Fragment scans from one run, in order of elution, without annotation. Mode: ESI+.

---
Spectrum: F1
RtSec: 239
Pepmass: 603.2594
peaks:
- {mz: 93.073, rel: 3}
- {mz: 103.011, rel: 3}
- {mz: 109.058, rel: 3}
- {mz: 113.093, rel: 3}
- {mz: 143.116, rel: 3}
- {mz: 149.093, rel: 4}
- {mz: 167.106, rel: 3}
- {mz: 168.097, rel: 3}
- {mz: 169.086, rel: 3}
- {mz: 191.111, rel: 3}
- {mz: 197.010, rel: 3}
- {mz: 209.140, rel: 3}
- {mz: 215.053, rel: 3}
- {mz: 220.138, rel: 3}
- {mz: 227.160, rel: 3}
- {mz: 261.109, rel: 22}
- {mz: 263.114, rel: 4}
- {mz: 267.157, rel: 3}
- {mz: 282.167, rel: 3}
- {mz: 295.178, rel: 3}
- {mz: 315.202, rel: 3}
- {mz: 319.157, rel: 3}
- {mz: 333.210, rel: 3}
- {mz: 337.106, rel: 3}
- {mz: 342.915, rel: 3}
- {mz: 356.102, rel: 3}
- {mz: 363.163, rel: 3}
- {mz: 365.135, rel: 100}
- {mz: 365.183, rel: 4}
- {mz: 366.137, rel: 35}
- {mz: 367.140, rel: 7}
- {mz: 385.135, rel: 3}
- {mz: 492.124, rel: 3}
- {mz: 541.923, rel: 4}
- {mz: 565.349, rel: 3}
- {mz: 600.559, rel: 3}

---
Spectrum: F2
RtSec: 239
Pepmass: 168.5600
peaks:
- {mz: 97.987, rel: 21}
- {mz: 101.022, rel: 19}
- {mz: 105.032, rel: 100}
- {mz: 107.084, rel: 16}
- {mz: 109.066, rel: 21}
- {mz: 111.041, rel: 40}
- {mz: 111.978, rel: 22}
- {mz: 117.070, rel: 21}
- {mz: 123.115, rel: 23}
- {mz: 125.099, rel: 25}
- {mz: 133.017, rel: 25}
- {mz: 133.097, rel: 21}
- {mz: 135.080, rel: 26}
- {mz: 149.090, rel: 17}
- {mz: 151.021, rel: 20}
- {mz: 153.088, rel: 22}
- {mz: 157.048, rel: 23}
- {mz: 166.057, rel: 43}
- {mz: 167.031, rel: 26}

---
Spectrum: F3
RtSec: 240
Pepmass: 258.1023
peaks:
- {mz: 105.033, rel: 37}
- {mz: 106.036, rel: 5}
- {mz: 160.988, rel: 3}
- {mz: 163.074, rel: 100}
- {mz: 164.078, rel: 13}
- {mz: 179.000, rel: 4}
- {mz: 197.010, rel: 3}
- {mz: 239.128, rel: 35}
- {mz: 240.131, rel: 14}
- {mz: 258.100, rel: 43}

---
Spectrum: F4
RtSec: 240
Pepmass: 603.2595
peaks:
- {mz: 167.076, rel: 2}
- {mz: 261.108, rel: 17}
- {mz: 262.116, rel: 8}
- {mz: 294.048, rel: 2}
- {mz: 311.222, rel: 2}
- {mz: 363.166, rel: 3}
- {mz: 365.134, rel: 100}
- {mz: 365.190, rel: 4}
- {mz: 366.137, rel: 25}
- {mz: 367.142, rel: 5}
- {mz: 367.201, rel: 2}
- {mz: 382.156, rel: 2}
- {mz: 387.143, rel: 2}
- {mz: 432.261, rel: 3}
- {mz: 433.176, rel: 3}
- {mz: 437.655, rel: 2}
- {mz: 483.295, rel: 2}
- {mz: 485.351, rel: 2}
- {mz: 560.998, rel: 2}
- {mz: 564.215, rel: 2}
- {mz: 583.307, rel: 2}

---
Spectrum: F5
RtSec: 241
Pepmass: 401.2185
peaks:
- {mz: 103.055, rel: 9}
- {mz: 121.076, rel: 12}
- {mz: 123.046, rel: 8}
- {mz: 125.102, rel: 8}
- {mz: 140.102, rel: 8}
- {mz: 145.104, rel: 8}
- {mz: 147.002, rel: 8}
- {mz: 151.111, rel: 13}
- {mz: 153.019, rel: 8}
- {mz: 157.084, rel: 26}
- {mz: 161.101, rel: 9}
- {mz: 161.134, rel: 8}
- {mz: 171.101, rel: 23}
- {mz: 175.093, rel: 10}
- {mz: 177.047, rel: 8}
- {mz: 185.069, rel: 9}
- {mz: 189.111, rel: 32}
- {mz: 206.015, rel: 8}
- {mz: 213.108, rel: 26}
- {mz: 217.078, rel: 8}
- {mz: 226.119, rel: 8}
- {mz: 227.127, rel: 14}
- {mz: 238.096, rel: 26}
- {mz: 240.074, rel: 9}
- {mz: 240.820, rel: 9}
- {mz: 259.152, rel: 8}
- {mz: 263.107, rel: 9}
- {mz: 263.178, rel: 8}
- {mz: 281.106, rel: 9}
- {mz: 296.101, rel: 8}
- {mz: 299.160, rel: 8}
- {mz: 349.243, rel: 8}
- {mz: 383.204, rel: 21}
- {mz: 399.139, rel: 8}
- {mz: 399.207, rel: 8}
- {mz: 401.214, rel: 100}

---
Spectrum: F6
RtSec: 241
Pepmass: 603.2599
peaks:
- {mz: 105.071, rel: 3}
- {mz: 128.089, rel: 5}
- {mz: 143.069, rel: 3}
- {mz: 151.053, rel: 4}
- {mz: 155.094, rel: 4}
- {mz: 184.121, rel: 4}
- {mz: 189.126, rel: 3}
- {mz: 191.086, rel: 4}
- {mz: 211.135, rel: 3}
- {mz: 225.124, rel: 4}
- {mz: 233.080, rel: 3}
- {mz: 236.141, rel: 4}
- {mz: 241.083, rel: 4}
- {mz: 241.107, rel: 4}
- {mz: 261.107, rel: 19}
- {mz: 262.110, rel: 4}
- {mz: 273.068, rel: 4}
- {mz: 283.183, rel: 4}
- {mz: 289.133, rel: 4}
- {mz: 295.137, rel: 4}
- {mz: 316.162, rel: 5}
- {mz: 319.111, rel: 4}
- {mz: 329.858, rel: 4}
- {mz: 359.132, rel: 4}
- {mz: 365.134, rel: 100}
- {mz: 366.139, rel: 33}
- {mz: 367.142, rel: 12}
- {mz: 373.200, rel: 4}
- {mz: 394.240, rel: 4}
- {mz: 401.230, rel: 4}
- {mz: 419.281, rel: 4}
- {mz: 465.163, rel: 5}
- {mz: 496.695, rel: 4}
- {mz: 499.953, rel: 4}
- {mz: 549.297, rel: 4}
- {mz: 601.317, rel: 4}

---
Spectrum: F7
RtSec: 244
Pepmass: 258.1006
peaks:
- {mz: 105.032, rel: 37}
- {mz: 106.038, rel: 3}
- {mz: 117.000, rel: 2}
- {mz: 117.090, rel: 15}
- {mz: 123.043, rel: 3}
- {mz: 160.989, rel: 3}
- {mz: 163.074, rel: 100}
- {mz: 164.078, rel: 20}
- {mz: 178.999, rel: 6}
- {mz: 197.010, rel: 5}
- {mz: 197.082, rel: 9}
- {mz: 215.019, rel: 4}
- {mz: 239.126, rel: 89}
- {mz: 240.130, rel: 15}
- {mz: 241.133, rel: 4}
- {mz: 256.261, rel: 2}
- {mz: 258.101, rel: 79}

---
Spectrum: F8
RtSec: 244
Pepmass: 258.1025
peaks:
- {mz: 105.033, rel: 22}
- {mz: 106.037, rel: 3}
- {mz: 117.090, rel: 17}
- {mz: 123.045, rel: 2}
- {mz: 160.989, rel: 3}
- {mz: 163.075, rel: 100}
- {mz: 164.078, rel: 11}
- {mz: 179.000, rel: 3}
- {mz: 197.011, rel: 4}
- {mz: 197.081, rel: 7}
- {mz: 206.088, rel: 2}
- {mz: 215.022, rel: 2}
- {mz: 239.127, rel: 69}
- {mz: 240.130, rel: 13}
- {mz: 241.128, rel: 3}
- {mz: 258.100, rel: 65}

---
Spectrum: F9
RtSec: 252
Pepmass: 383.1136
peaks:
- {mz: 128.964, rel: 9}
- {mz: 130.995, rel: 9}
- {mz: 141.094, rel: 9}
- {mz: 149.051, rel: 9}
- {mz: 152.066, rel: 15}
- {mz: 155.106, rel: 16}
- {mz: 185.114, rel: 9}
- {mz: 187.133, rel: 9}
- {mz: 190.080, rel: 10}
- {mz: 195.079, rel: 14}
- {mz: 195.105, rel: 10}
- {mz: 199.105, rel: 13}
- {mz: 203.109, rel: 9}
- {mz: 221.153, rel: 12}
- {mz: 224.141, rel: 9}
- {mz: 226.068, rel: 9}
- {mz: 250.130, rel: 11}
- {mz: 263.126, rel: 9}
- {mz: 265.139, rel: 9}
- {mz: 267.152, rel: 16}
- {mz: 271.136, rel: 9}
- {mz: 293.217, rel: 12}
- {mz: 305.079, rel: 13}
- {mz: 307.101, rel: 9}
- {mz: 310.045, rel: 11}
- {mz: 323.092, rel: 19}
- {mz: 331.141, rel: 10}
- {mz: 345.105, rel: 9}
- {mz: 347.178, rel: 16}
- {mz: 348.196, rel: 10}
- {mz: 367.116, rel: 16}
- {mz: 367.215, rel: 9}
- {mz: 381.119, rel: 12}
- {mz: 381.231, rel: 9}
- {mz: 381.260, rel: 12}
- {mz: 383.110, rel: 100}

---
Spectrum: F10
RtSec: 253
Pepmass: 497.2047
peaks:
- {mz: 97.064, rel: 5}
- {mz: 105.068, rel: 5}
- {mz: 130.077, rel: 5}
- {mz: 141.091, rel: 4}
- {mz: 144.105, rel: 5}
- {mz: 145.062, rel: 4}
- {mz: 147.118, rel: 5}
- {mz: 151.043, rel: 5}
- {mz: 153.065, rel: 5}
- {mz: 165.061, rel: 5}
- {mz: 165.095, rel: 5}
- {mz: 181.120, rel: 5}
- {mz: 187.027, rel: 5}
- {mz: 193.120, rel: 5}
- {mz: 197.004, rel: 7}
- {mz: 209.152, rel: 7}
- {mz: 229.193, rel: 5}
- {mz: 259.093, rel: 76}
- {mz: 260.097, rel: 23}
- {mz: 261.108, rel: 100}
- {mz: 262.114, rel: 10}
- {mz: 281.156, rel: 5}
- {mz: 305.202, rel: 5}
- {mz: 317.150, rel: 5}
- {mz: 324.141, rel: 5}
- {mz: 437.174, rel: 5}
- {mz: 451.163, rel: 5}
- {mz: 459.271, rel: 6}
- {mz: 463.270, rel: 6}
- {mz: 478.477, rel: 5}
- {mz: 480.271, rel: 6}
- {mz: 481.326, rel: 6}
- {mz: 494.298, rel: 7}
- {mz: 495.267, rel: 7}
- {mz: 495.299, rel: 8}
- {mz: 497.197, rel: 48}

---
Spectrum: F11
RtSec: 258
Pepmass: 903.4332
peaks:
- {mz: 142.123, rel: 4}
- {mz: 159.079, rel: 4}
- {mz: 161.096, rel: 4}
- {mz: 199.111, rel: 5}
- {mz: 209.047, rel: 15}
- {mz: 215.143, rel: 4}
- {mz: 221.128, rel: 4}
- {mz: 227.058, rel: 25}
- {mz: 245.067, rel: 19}
- {mz: 245.129, rel: 4}
- {mz: 259.083, rel: 6}
- {mz: 263.079, rel: 17}
- {mz: 264.084, rel: 5}
- {mz: 283.084, rel: 17}
- {mz: 285.086, rel: 5}
- {mz: 289.095, rel: 4}
- {mz: 301.094, rel: 39}
- {mz: 302.099, rel: 5}
- {mz: 319.105, rel: 8}
- {mz: 343.220, rel: 4}
- {mz: 387.252, rel: 4}
- {mz: 452.190, rel: 4}
- {mz: 453.178, rel: 6}
- {mz: 455.222, rel: 6}
- {mz: 471.189, rel: 100}
- {mz: 471.265, rel: 4}
- {mz: 472.192, rel: 26}
- {mz: 473.193, rel: 9}
- {mz: 475.189, rel: 4}
- {mz: 535.305, rel: 5}
- {mz: 654.656, rel: 4}
- {mz: 693.201, rel: 4}
- {mz: 715.238, rel: 4}
- {mz: 718.427, rel: 4}
- {mz: 839.010, rel: 4}
- {mz: 903.425, rel: 19}

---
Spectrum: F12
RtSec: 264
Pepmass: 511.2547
peaks:
- {mz: 117.088, rel: 8}
- {mz: 137.059, rel: 7}
- {mz: 146.102, rel: 7}
- {mz: 165.092, rel: 7}
- {mz: 177.114, rel: 7}
- {mz: 181.050, rel: 7}
- {mz: 183.070, rel: 8}
- {mz: 207.141, rel: 7}
- {mz: 217.177, rel: 7}
- {mz: 221.143, rel: 7}
- {mz: 227.022, rel: 7}
- {mz: 227.129, rel: 7}
- {mz: 233.074, rel: 7}
- {mz: 237.092, rel: 8}
- {mz: 239.089, rel: 7}
- {mz: 241.101, rel: 7}
- {mz: 251.166, rel: 7}
- {mz: 261.111, rel: 8}
- {mz: 263.098, rel: 7}
- {mz: 267.069, rel: 8}
- {mz: 280.194, rel: 7}
- {mz: 283.177, rel: 8}
- {mz: 285.060, rel: 7}
- {mz: 285.097, rel: 10}
- {mz: 368.109, rel: 8}
- {mz: 417.700, rel: 8}
- {mz: 426.095, rel: 7}
- {mz: 449.215, rel: 9}
- {mz: 477.332, rel: 11}
- {mz: 478.313, rel: 9}
- {mz: 493.267, rel: 7}
- {mz: 495.261, rel: 12}
- {mz: 509.233, rel: 9}
- {mz: 509.264, rel: 18}
- {mz: 509.311, rel: 11}
- {mz: 511.251, rel: 100}

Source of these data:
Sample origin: Homo sapiens
Mass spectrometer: maXis
Material: skin swab
Data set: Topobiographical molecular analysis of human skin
